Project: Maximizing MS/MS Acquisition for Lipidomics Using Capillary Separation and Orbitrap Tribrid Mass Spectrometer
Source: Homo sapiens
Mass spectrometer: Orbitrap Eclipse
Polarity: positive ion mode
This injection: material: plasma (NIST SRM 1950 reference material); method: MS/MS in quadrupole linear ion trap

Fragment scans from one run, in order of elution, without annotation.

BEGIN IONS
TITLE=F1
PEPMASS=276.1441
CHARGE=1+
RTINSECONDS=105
99.0380 100
222.0431 64
184.9380 36
135.0601 33
161.1111 28
241.2971 28
257.8060 27
203.8560 25
258.1750 23
187.9870 22
204.1610 22
217.1050 21
119.9970 21
85.1150 20
232.2440 19
162.0491 17
215.2580 17
74.9610 16
END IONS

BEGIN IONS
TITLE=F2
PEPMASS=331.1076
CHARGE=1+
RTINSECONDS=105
98.9870 100
107.9791 43
228.9350 17
270.9810 14
90.9960 13
215.0860 7
148.9980 6
237.9590 6
203.0910 5
92.1080 4
109.1211 4
242.0650 4
312.9350 4
150.0611 4
81.0820 3
83.0850 3
176.8490 3
123.1190 3
END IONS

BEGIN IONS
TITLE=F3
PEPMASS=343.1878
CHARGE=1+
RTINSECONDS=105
91.0260 100
220.0790 91
163.0560 89
73.0370 43
105.0631 37
325.1160 32
57.0041 26
93.0230 25
326.8780 22
201.9720 21
99.0820 18
71.0870 17
315.1470 13
75.0421 12
68.9990 12
71.9590 12
283.1920 11
174.8900 11
END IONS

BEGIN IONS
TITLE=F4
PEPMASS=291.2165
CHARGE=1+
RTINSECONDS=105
149.0190 100
58.9470 76
123.0711 55
56.9170 52
151.1240 46
70.9421 45
209.0500 37
97.0410 36
107.1201 31
94.9571 31
247.2820 29
177.2121 29
138.9670 28
121.0200 27
69.0910 26
110.9631 25
275.0260 25
225.1390 21
END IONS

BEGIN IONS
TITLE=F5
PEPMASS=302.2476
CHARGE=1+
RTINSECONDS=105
99.0841 100
213.0950 14
141.0890 7
54.9470 5
69.0281 5
56.9401 4
85.1070 4
95.0340 4
109.0740 4
267.1550 3
96.9500 3
121.0141 3
221.1530 3
102.0200 3
105.0581 3
284.1161 3
242.2481 3
249.1681 2
END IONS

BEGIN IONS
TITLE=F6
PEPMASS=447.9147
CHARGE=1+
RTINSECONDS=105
99.0060 100
362.0410 87
208.9601 73
318.9181 37
320.8460 27
327.6700 26
148.9711 25
210.9051 24
72.9810 23
360.7691 20
225.0090 17
342.9480 17
432.1311 16
359.9871 16
361.0820 15
344.2940 15
75.0640 14
343.9041 14
END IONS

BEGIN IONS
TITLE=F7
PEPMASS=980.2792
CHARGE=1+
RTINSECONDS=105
299.0240 100
354.9101 89
298.6730 55
585.9840 51
503.1490 37
238.7600 36
221.1100 33
890.9850 32
815.1270 28
284.9510 26
225.0460 25
91.0080 23
588.9490 21
428.8580 19
672.3210 18
149.0040 18
418.9450 16
281.1260 16
END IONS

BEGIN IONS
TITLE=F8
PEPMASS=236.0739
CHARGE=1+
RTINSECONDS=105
122.0670 100
209.9951 65
164.0731 61
56.9780 57
220.9670 57
181.9870 55
142.9491 50
72.9591 32
58.9620 31
94.9520 27
154.0060 22
156.1871 21
161.9541 21
54.9760 19
148.9381 16
80.9660 15
135.9500 14
178.0650 14
END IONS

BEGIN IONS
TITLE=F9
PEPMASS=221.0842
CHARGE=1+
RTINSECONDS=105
149.0040 100
90.9900 24
73.0041 22
93.0751 14
75.0120 12
177.0770 10
209.0160 9
121.0380 5
163.0970 4
123.0950 4
56.9740 4
135.0300 4
107.0210 4
83.0000 3
204.9820 3
69.0130 3
58.9201 3
167.0250 3
END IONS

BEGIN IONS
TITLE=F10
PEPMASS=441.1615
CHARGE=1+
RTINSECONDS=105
99.0770 100
352.1440 38
423.1741 3
181.0180 3
273.0200 2
394.8190 2
END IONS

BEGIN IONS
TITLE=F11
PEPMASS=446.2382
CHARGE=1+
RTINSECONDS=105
99.0260 100
360.0360 82
358.9920 25
90.9861 18
149.0570 16
73.0031 16
341.9830 16
203.0260 14
203.9740 14
167.0320 10
241.0280 6
205.0301 6
74.0420 6
325.8921 5
150.0700 5
428.3300 4
226.0160 4
225.0741 4
END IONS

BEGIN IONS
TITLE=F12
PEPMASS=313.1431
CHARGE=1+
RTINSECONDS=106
139.0540 100
203.0571 100
121.0770 80
91.0051 78
148.9980 65
226.1371 56
92.0470 51
71.0590 43
81.0201 43
57.0570 41
225.0830 36
92.9631 29
149.9740 25
150.9780 25
97.0690 24
82.0241 22
185.0290 21
111.1011 21
END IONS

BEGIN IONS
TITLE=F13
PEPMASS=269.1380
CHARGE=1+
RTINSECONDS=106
99.0770 100
100.0871 53
158.0310 19
57.0540 14
83.0381 10
228.0671 9
55.9850 8
95.0060 8
242.2551 6
96.9550 6
174.1070 5
123.1140 4
81.0660 4
206.9920 4
69.0360 4
120.9770 4
156.9120 4
224.1390 4
END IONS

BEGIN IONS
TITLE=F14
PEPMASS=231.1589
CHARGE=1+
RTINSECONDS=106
157.0710 100
203.0321 93
212.9790 92
56.9240 92
189.1801 91
93.0401 86
119.1051 83
147.0680 83
95.1061 82
160.9551 76
133.1580 67
129.1210 59
195.0151 56
174.9171 51
97.0140 50
120.9230 49
216.0981 43
131.0440 40
END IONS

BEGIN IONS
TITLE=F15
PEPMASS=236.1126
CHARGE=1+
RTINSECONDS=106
219.0250 100
141.0121 62
95.0270 40
56.9210 26
180.0361 22
57.9740 12
76.9720 10
105.0250 10
104.1030 9
56.0191 7
178.9210 5
171.0611 4
158.9930 4
58.9891 3
134.8990 3
218.1701 3
71.0011 3
133.0880 2
END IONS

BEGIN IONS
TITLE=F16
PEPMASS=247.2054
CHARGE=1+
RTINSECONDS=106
224.0150 100
229.0641 57
159.0601 54
100.0731 50
56.9850 47
177.1641 37
135.1330 36
189.1200 33
123.0110 32
163.0960 32
121.1580 31
93.0321 31
95.0681 29
59.0070 29
144.9760 27
81.0160 26
175.1120 26
69.0040 25
END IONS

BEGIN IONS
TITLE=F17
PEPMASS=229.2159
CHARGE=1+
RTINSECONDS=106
107.9911 100
100.1230 72
69.0570 20
54.9781 19
83.0420 13
150.9650 13
114.9880 13
113.9800 11
211.1411 10
108.9570 10
56.9680 10
104.9471 10
169.0901 9
173.0940 8
123.1390 7
93.0941 7
97.1080 7
88.0440 6
END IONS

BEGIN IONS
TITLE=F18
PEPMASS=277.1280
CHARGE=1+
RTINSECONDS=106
235.1710 100
156.9561 25
221.0910 24
158.9820 15
133.0391 12
171.1840 11
161.0181 10
137.0220 10
123.0081 8
183.0370 7
131.1451 7
108.9560 7
121.0631 6
107.1210 6
176.9150 6
119.0330 5
189.1041 5
99.1220 5
END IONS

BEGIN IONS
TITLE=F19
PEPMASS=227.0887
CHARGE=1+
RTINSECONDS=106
54.9551 100
83.0680 50
72.9290 18
209.1620 10
123.1000 6
56.9400 6
69.0441 5
107.0900 5
81.0980 5
95.0451 4
109.0630 4
97.0450 3
111.0461 3
93.0120 3
120.0610 3
90.9640 3
135.0531 3
148.9740 3
END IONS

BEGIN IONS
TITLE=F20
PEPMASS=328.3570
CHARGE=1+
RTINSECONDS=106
239.0460 100
221.1111 67
225.0130 37
56.9351 9
90.9600 8
72.9710 7
99.0420 4
226.9291 4
85.0861 4
68.9381 3
228.9701 3
174.9460 3
164.9511 2
265.0651 2
211.0780 2
221.7690 2
108.8720 2
238.1470 2
END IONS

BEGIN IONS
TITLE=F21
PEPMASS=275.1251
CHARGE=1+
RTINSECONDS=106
257.2211 100
104.9760 83
121.0140 80
95.1210 67
135.1320 54
69.0600 54
161.1821 54
122.9740 51
80.9171 51
233.1190 48
239.0651 47
149.0061 45
200.9790 45
147.1130 43
137.1311 40
83.1110 40
71.0280 39
198.9571 39
END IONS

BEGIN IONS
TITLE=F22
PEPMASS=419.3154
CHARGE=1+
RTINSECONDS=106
171.0470 100
172.1120 82
149.9380 36
72.0580 21
148.9541 20
56.9870 19
393.1370 13
280.0581 13
151.0220 12
292.0500 10
85.0620 9
272.7030 8
123.1040 8
407.1920 8
205.1631 8
328.2961 7
390.8951 7
302.3010 6
END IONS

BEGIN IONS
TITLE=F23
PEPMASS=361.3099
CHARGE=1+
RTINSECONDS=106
162.9550 100
129.0390 93
185.0230 50
343.0610 41
151.1711 35
109.0630 29
146.8940 27
326.8410 23
57.0280 20
135.0730 20
303.1890 20
287.1771 19
164.0660 18
137.1780 18
289.1670 15
149.1441 15
192.0901 14
233.1820 14
END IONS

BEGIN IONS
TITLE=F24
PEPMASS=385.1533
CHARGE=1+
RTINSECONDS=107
226.9860 100
241.1111 59
225.0000 58
223.1370 40
148.9951 35
221.1181 31
301.0091 30
226.0630 27
240.1010 22
91.0090 22
239.0410 21
166.9630 21
73.0490 18
151.0440 18
297.1420 17
299.0180 17
222.0320 15
229.0311 14
END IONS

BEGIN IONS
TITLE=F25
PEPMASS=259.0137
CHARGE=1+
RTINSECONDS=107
111.0130 100
158.9300 89
129.0471 74
147.0720 56
54.9600 55
182.9991 51
149.0780 48
213.0420 47
101.0090 45
214.9281 45
175.0381 43
68.9651 43
56.9610 43
81.0140 40
184.9780 36
136.9580 32
129.9411 30
134.9830 28
END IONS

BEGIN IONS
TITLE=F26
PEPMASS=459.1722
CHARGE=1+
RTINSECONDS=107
300.0991 100
225.0681 98
239.0620 80
299.0840 78
167.0320 74
240.0811 66
72.9760 65
221.0601 61
148.9270 59
222.1481 57
226.2810 52
282.0670 39
168.0740 39
225.9540 39
149.8330 35
91.0030 29
370.0770 22
296.1410 22
END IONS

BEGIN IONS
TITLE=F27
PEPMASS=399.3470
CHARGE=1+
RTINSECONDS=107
101.0131 100
111.1290 73
71.0651 62
129.0710 59
71.9410 53
199.0621 49
85.0121 49
56.8951 43
147.0251 42
258.9960 40
88.0650 40
215.0131 40
199.9860 39
82.9690 36
54.9770 28
299.1380 27
58.0280 27
112.0311 26
END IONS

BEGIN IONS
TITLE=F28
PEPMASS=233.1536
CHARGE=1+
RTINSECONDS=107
56.9451 100
215.0780 85
95.0981 59
148.9720 54
145.0170 50
191.0320 49
158.9510 46
173.0160 46
177.0990 44
205.1030 43
54.9031 43
174.9471 37
58.9590 36
162.8381 34
189.1980 33
105.0750 32
186.9431 31
133.0600 30
END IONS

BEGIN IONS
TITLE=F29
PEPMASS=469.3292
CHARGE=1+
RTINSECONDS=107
446.6891 100
329.2800 67
425.4281 65
56.9170 64
170.1420 60
142.1690 56
389.2800 50
356.1170 49
427.2630 47
196.8911 47
86.0750 45
245.0891 45
355.1780 44
269.0160 42
383.9360 39
171.1350 38
313.2410 38
409.1840 35
END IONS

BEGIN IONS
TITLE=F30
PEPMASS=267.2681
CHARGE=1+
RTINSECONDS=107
98.9380 100
56.9720 82
123.1230 80
84.9710 71
95.0200 63
248.9321 56
249.2660 51
137.0700 44
80.9941 33
70.9810 33
97.0130 31
83.0311 29
207.1141 28
111.0490 28
121.0650 28
149.1861 27
107.0400 26
69.0600 26
END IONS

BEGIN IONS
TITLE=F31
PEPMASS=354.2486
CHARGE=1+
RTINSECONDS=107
86.9881 100
58.9361 40
88.1181 28
101.0151 24
103.1160 24
98.9821 16
336.2401 16
56.9930 13
308.2040 12
225.1771 11
308.9311 11
205.1950 11
226.9810 11
72.9881 10
319.3750 9
82.9690 9
291.3040 8
95.0511 8
END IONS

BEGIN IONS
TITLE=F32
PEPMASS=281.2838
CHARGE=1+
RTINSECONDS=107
267.0010 100
91.0421 46
73.0561 41
265.1220 40
56.9690 40
149.0741 23
151.0240 21
83.0361 20
69.0630 20
109.1460 20
150.0821 19
225.1290 15
85.0090 14
123.0960 14
95.0790 13
137.0801 12
161.1360 11
81.0250 10
END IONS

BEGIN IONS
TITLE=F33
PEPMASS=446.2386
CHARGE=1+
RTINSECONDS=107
148.9671 100
361.0320 57
70.9541 28
85.0290 20
91.0510 18
57.0150 18
342.9650 16
73.0300 15
166.9330 15
358.9671 11
98.9650 10
226.9700 9
223.0610 6
225.1191 6
360.3700 6
326.8871 6
99.9700 5
151.0001 5
END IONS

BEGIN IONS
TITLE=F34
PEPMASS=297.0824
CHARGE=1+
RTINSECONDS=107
227.9980 100
283.9881 44
226.1850 43
91.9471 24
227.1770 20
226.8590 19
282.0800 16
74.0530 14
280.2360 11
54.9020 11
73.0120 11
229.8850 11
56.9470 10
105.0220 10
225.0520 10
90.9930 9
98.8620 9
82.0181 8
END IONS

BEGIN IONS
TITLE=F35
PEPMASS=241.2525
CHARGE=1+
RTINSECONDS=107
57.0021 100
223.1380 97
82.9380 70
185.1320 58
196.8631 58
68.9990 58
213.0591 55
197.1690 50
109.0710 49
97.1210 45
156.8591 41
94.9591 39
54.9740 38
159.0280 36
71.0160 36
123.0421 36
111.1310 34
73.0450 30
END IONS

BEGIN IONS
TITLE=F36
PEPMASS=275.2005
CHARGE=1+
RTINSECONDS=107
257.1370 100
135.1110 61
109.1460 39
133.0221 34
57.0050 34
71.0041 32
149.0350 31
205.1031 27
105.0280 27
175.0630 27
119.1110 26
68.9210 25
120.9580 25
86.9311 23
229.1410 23
145.0260 22
219.1761 22
196.8650 22
END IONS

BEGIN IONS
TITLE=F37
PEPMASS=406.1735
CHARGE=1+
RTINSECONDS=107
223.2020 100
226.9251 98
225.1240 86
228.9340 82
242.8450 78
135.1310 74
242.1661 61
300.9771 55
241.0291 51
364.0760 49
298.9671 46
371.0360 45
151.0560 45
299.3651 44
260.8811 40
302.0520 39
207.0071 35
297.9951 35
END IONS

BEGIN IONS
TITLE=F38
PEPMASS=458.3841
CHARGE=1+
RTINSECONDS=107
180.9860 100
203.0620 94
88.0010 84
405.2830 59
199.2020 47
390.7411 44
380.0221 39
441.0710 31
132.8771 31
412.7501 27
314.2060 24
119.0241 21
387.4350 21
250.8410 19
440.3260 19
166.8810 19
176.9920 18
419.9550 18
END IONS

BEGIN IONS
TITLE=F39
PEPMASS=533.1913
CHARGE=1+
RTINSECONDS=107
239.0251 100
299.0181 89
222.0670 79
225.0430 75
240.1720 72
221.1490 61
299.8931 44
149.0621 40
226.0630 36
167.0210 35
91.1081 34
296.1681 31
300.2920 22
73.0360 19
449.4710 19
226.8861 17
370.1501 16
150.0710 14
END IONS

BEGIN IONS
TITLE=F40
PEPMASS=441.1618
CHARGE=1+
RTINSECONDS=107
99.0160 100
99.9761 33
58.9390 26
352.9621 21
102.0390 10
122.9900 9
203.2510 9
425.0570 9
129.9750 8
247.9511 8
425.3770 8
81.0851 8
168.9190 8
89.0740 7
213.0480 7
118.9341 7
101.0090 7
359.3820 7
END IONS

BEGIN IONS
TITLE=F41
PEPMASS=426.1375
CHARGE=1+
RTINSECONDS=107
203.1700 100
139.0721 29
185.1030 28
71.0950 15
121.1171 11
56.9911 9
97.0711 3
157.1410 3
149.0511 3
167.0591 2
END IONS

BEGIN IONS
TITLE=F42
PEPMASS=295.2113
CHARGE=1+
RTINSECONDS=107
225.0401 100
91.0611 22
73.0260 22
226.9881 18
57.0420 4
228.9640 2
END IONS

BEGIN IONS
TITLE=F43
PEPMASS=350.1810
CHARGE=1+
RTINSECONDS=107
171.0401 100
148.0411 77
99.0630 69
133.0381 51
230.1621 48
146.9510 30
250.0740 28
57.0060 28
216.1510 27
228.8011 24
135.0191 24
70.9550 21
209.2030 20
202.1520 19
59.0450 18
112.9671 18
148.9780 18
332.3950 18
END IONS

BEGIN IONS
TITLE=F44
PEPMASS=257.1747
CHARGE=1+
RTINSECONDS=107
108.0311 100
136.0210 55
56.9710 36
80.9261 23
122.0260 23
215.1200 21
183.0471 20
141.0990 18
68.9910 17
71.0530 16
159.0350 15
133.1180 15
111.1450 13
97.0311 13
109.1000 12
123.0920 11
187.1420 11
121.0020 11
END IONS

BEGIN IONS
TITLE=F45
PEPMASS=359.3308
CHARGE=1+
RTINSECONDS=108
99.0260 100
99.9770 43
269.9901 16
91.0761 8
341.2220 8
54.9130 8
176.9770 6
72.9150 5
237.8850 5
207.0810 4
82.9931 4
226.1281 4
243.1501 4
261.2401 3
56.9491 3
268.9360 3
287.1130 3
238.1900 3
END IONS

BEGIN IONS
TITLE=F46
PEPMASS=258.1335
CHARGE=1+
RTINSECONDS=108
229.9780 100
123.0760 96
108.0180 94
121.0950 88
137.1011 75
57.9981 72
109.0471 57
223.1290 54
56.9590 54
212.0830 51
135.1550 49
194.0970 48
216.0901 46
125.0131 42
158.1941 36
145.0271 35
176.9000 35
199.2180 32
END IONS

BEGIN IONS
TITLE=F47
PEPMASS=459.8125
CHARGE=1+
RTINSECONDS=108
226.1730 100
240.0380 91
225.1010 91
300.1311 80
166.9021 75
148.9350 66
239.0690 58
221.9801 49
226.9141 48
90.9770 48
298.9500 47
221.0780 40
150.0120 38
439.7191 34
299.3161 31
421.7141 26
418.3200 23
442.1130 20
END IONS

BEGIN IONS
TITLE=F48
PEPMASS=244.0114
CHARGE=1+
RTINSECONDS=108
82.9971 100
54.9631 99
73.0361 35
160.0690 33
216.0180 22
188.0351 14
84.9231 13
226.1020 12
157.9600 12
180.1240 9
131.9901 7
57.9101 6
170.0120 5
234.1261 5
97.0611 5
197.9090 5
113.0450 5
102.9800 5
END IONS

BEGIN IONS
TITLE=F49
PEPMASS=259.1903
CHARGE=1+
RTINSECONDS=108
215.0101 100
158.9031 93
57.0180 69
128.9691 57
99.0320 40
172.9530 32
184.9890 32
110.8611 32
189.1021 32
70.9720 30
101.0160 29
83.0650 29
174.8960 28
54.9801 27
241.2191 26
175.2200 25
132.9051 23
201.0790 23
END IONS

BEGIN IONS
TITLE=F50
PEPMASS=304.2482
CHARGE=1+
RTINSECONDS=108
111.1240 100
69.0780 55
113.1260 16
99.0530 14
81.0271 7
73.0601 6
70.8970 6
117.0591 5
199.1261 5
100.0400 5
54.9150 5
251.1980 3
287.2430 3
259.2590 3
204.0560 3
143.1450 3
216.1491 3
57.0330 2
END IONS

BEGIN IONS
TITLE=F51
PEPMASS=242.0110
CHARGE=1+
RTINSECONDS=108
242.0110 100
157.8790 64
126.0460 35
215.9570 29
159.8861 28
114.1281 24
56.9790 22
199.8921 19
213.9961 17
88.0280 15
85.0420 11
182.1070 11
94.9400 11
176.0440 10
198.0230 10
80.9360 9
189.2111 8
179.2050 8
END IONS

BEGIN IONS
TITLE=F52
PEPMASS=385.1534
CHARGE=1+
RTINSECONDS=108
129.0551 100
147.0300 64
111.1060 47
101.0431 34
228.0790 23
70.9530 21
226.7460 21
355.1300 20
91.0530 18
57.0301 15
225.9391 15
148.9541 13
73.0100 13
149.9650 12
227.0860 11
221.9931 10
224.9270 10
240.9170 10
END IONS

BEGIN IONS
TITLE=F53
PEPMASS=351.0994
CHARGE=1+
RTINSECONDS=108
101.0910 100
227.9381 36
123.1670 17
197.0620 17
140.9190 12
146.9821 11
121.0280 10
284.0121 10
201.8850 9
209.1250 9
332.8910 9
234.9400 8
149.9700 8
323.3000 8
113.0620 8
222.9661 8
301.1840 8
180.9661 8
END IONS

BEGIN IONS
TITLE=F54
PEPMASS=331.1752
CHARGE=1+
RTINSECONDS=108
99.0061 100
108.0851 41
271.0500 17
229.0650 16
91.0941 11
176.9111 9
159.0020 8
224.2020 7
214.9441 7
91.9750 7
149.1051 6
73.0211 6
203.0451 6
100.9460 5
129.1541 5
117.0211 5
163.0881 5
174.7890 5
END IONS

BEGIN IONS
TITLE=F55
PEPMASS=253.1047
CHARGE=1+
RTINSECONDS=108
98.9620 100
141.0640 90
197.0571 81
56.9281 80
95.0130 54
179.0811 43
96.9990 41
108.9950 39
229.0320 36
85.1141 35
123.1070 34
69.0870 33
111.0820 29
58.9870 27
106.9990 22
235.0060 22
83.0780 21
194.9520 21
END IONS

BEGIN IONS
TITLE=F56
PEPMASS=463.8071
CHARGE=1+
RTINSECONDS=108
360.9890 100
431.0080 45
358.9920 24
73.0451 13
343.0630 12
360.1160 11
425.7570 10
407.9520 8
446.9630 8
91.0111 8
428.9460 5
167.0050 5
226.8921 5
340.9190 5
224.9630 4
149.0201 4
425.3510 4
356.9560 4
END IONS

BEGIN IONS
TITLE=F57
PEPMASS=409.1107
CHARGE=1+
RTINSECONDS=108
228.9200 100
270.8780 59
271.2170 30
71.0570 4
289.0301 4
123.0671 4
210.9331 3
231.0800 3
285.2000 3
391.0840 3
161.2070 3
181.0630 3
349.0120 3
233.8830 2
179.1590 2
111.1401 2
385.9771 2
357.7711 2
END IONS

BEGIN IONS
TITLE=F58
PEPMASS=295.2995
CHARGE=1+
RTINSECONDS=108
225.0580 100
91.0390 22
72.9481 20
226.9840 16
56.9910 4
END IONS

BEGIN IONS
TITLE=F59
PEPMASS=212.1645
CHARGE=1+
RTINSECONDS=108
56.9470 100
54.9250 97
165.9090 93
202.0581 88
138.0021 86
95.0561 83
85.0700 78
97.0980 65
184.0700 58
85.9661 57
83.0920 55
130.0650 54
177.0451 51
109.0060 50
167.0430 50
67.0560 44
138.9710 42
194.0230 42
END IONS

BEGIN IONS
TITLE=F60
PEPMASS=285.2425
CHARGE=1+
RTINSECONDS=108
99.0090 100
268.9011 83
141.9950 69
56.9500 65
159.8130 57
143.9581 44
88.0250 41
143.1340 39
267.0601 35
70.9640 29
85.0470 28
69.0270 27
109.1480 25
161.0610 23
95.0840 21
270.7521 21
136.9341 17
62.9040 17
END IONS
